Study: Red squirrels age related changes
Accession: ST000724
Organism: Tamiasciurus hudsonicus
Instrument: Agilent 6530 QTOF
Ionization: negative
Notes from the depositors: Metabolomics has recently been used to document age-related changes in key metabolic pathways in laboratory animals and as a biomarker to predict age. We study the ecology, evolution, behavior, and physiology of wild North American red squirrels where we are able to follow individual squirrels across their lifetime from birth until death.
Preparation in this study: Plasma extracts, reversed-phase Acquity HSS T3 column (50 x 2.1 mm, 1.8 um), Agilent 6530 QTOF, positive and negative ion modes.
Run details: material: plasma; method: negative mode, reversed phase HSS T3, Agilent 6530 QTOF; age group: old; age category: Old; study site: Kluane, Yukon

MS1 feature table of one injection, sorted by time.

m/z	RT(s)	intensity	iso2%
136.890	1359	1.7e3	-
893.545	1359	1.5e3	-
163.897	1359	1.4e3	-
132.941	1359	1.4e3	-
517.229	1360	1.6e3	-
489.353	1360	1.4e3	-
373.311	1360	6.9e3	-
401.290	1360	5.3e3	-
962.644	1360	4.2e3	-
474.177	1360	2.4e3	-
705.358	1360	1.7e3	-
625.443	1360	1.3e3	-
302.220	1361	5.9e3	-
655.312	1361	2.6e3	-
500.225	1361	2.2e3	-
657.509	1361	2.1e3	-
519.229	1361	2.0e3	-
285.244	1361	2.0e3	-
698.323	1361	1.7e3	-
355.285	1361	3.4e3	-
450.302	1361	2.5e3	-
772.511	1361	1.3e3	-
283.264	1362	2.7e3	-
255.233	1362	2.2e3	-
430.351	1362	1.7e3	-
587.508	1363	5.7e3	-
548.298	1363	4.8e3	-
309.204	1363	4.1e3	-
573.492	1363	3.7e3	-
414.172	1363	3.2e3	-
287.222	1363	2.8e3	-
370.147	1363	2.0e3	-
389.149	1363	1.5e3	-
654.310	1363	5.6e3	-
659.505	1363	4.6e3	-
673.523	1363	2.3e3	-
638.356	1363	2.0e3	-
491.351	1363	1.6e3	-
705.352	1363	1.5e3	-
850.596	1364	8.7e3	19
395.222	1364	7.4e3	-
299.259	1364	6.0e3	-
477.186	1364	1.8e3	-
540.345	1364	1.4e3	-
710.420	1364	6.6e3	33
943.638	1364	4.5e3	-
690.401	1364	3.7e3	-
734.421	1364	3.3e3	-
967.635	1364	1.9e3	-
426.302	1364	1.4e3	-
341.208	1365	7.9e3	-
919.634	1365	7.3e3	-
636.520	1365	7.1e3	-
870.584	1365	6.7e3	18
363.207	1365	6.2e3	35
403.158	1365	4.1e3	-
673.441	1365	3.6e3	-
455.322	1365	2.9e3	-
422.135	1365	2.7e3	-
439.206	1365	2.5e3	-
907.674	1365	2.1e3	-
938.580	1365	2.1e3	-
724.410	1365	1.6e3	-
397.208	1365	5.3e3	-
700.400	1365	5.1e3	-
459.295	1365	3.9e3	-
420.321	1365	2.5e3	-
438.201	1365	2.3e3	-
685.411	1365	2.0e3	-
976.681	1365	1.7e3	-
682.391	1365	1.6e3	-
805.588	1365	1.3e3	-
440.077	1366	7.9e3	-
661.400	1366	7.6e3	-
883.677	1366	7.4e3	-
442.073	1366	7.1e3	-
379.270	1366	6.7e3	-
436.125	1366	5.2e3	-
466.167	1366	4.8e3	15
945.646	1366	4.6e3	25
662.394	1366	4.3e3	-
877.657	1366	4.2e3	-
663.398	1366	4.1e3	38
405.174	1366	3.7e3	53
153.869	1366	3.7e3	-
438.123	1366	3.6e3	-
951.663	1366	3.5e3	-
424.156	1366	3.5e3	-
193.857	1366	3.4e3	-
191.860	1366	3.1e3	-
456.141	1366	2.9e3	-
396.142	1366	2.7e3	-
215.033	1366	2.6e3	-
387.255	1366	2.4e3	-
377.170	1366	2.0e3	-
155.865	1366	2.0e3	-
750.398	1366	1.9e3	-
732.429	1366	1.9e3	-
680.391	1366	1.8e3	-
752.400	1366	1.6e3	-
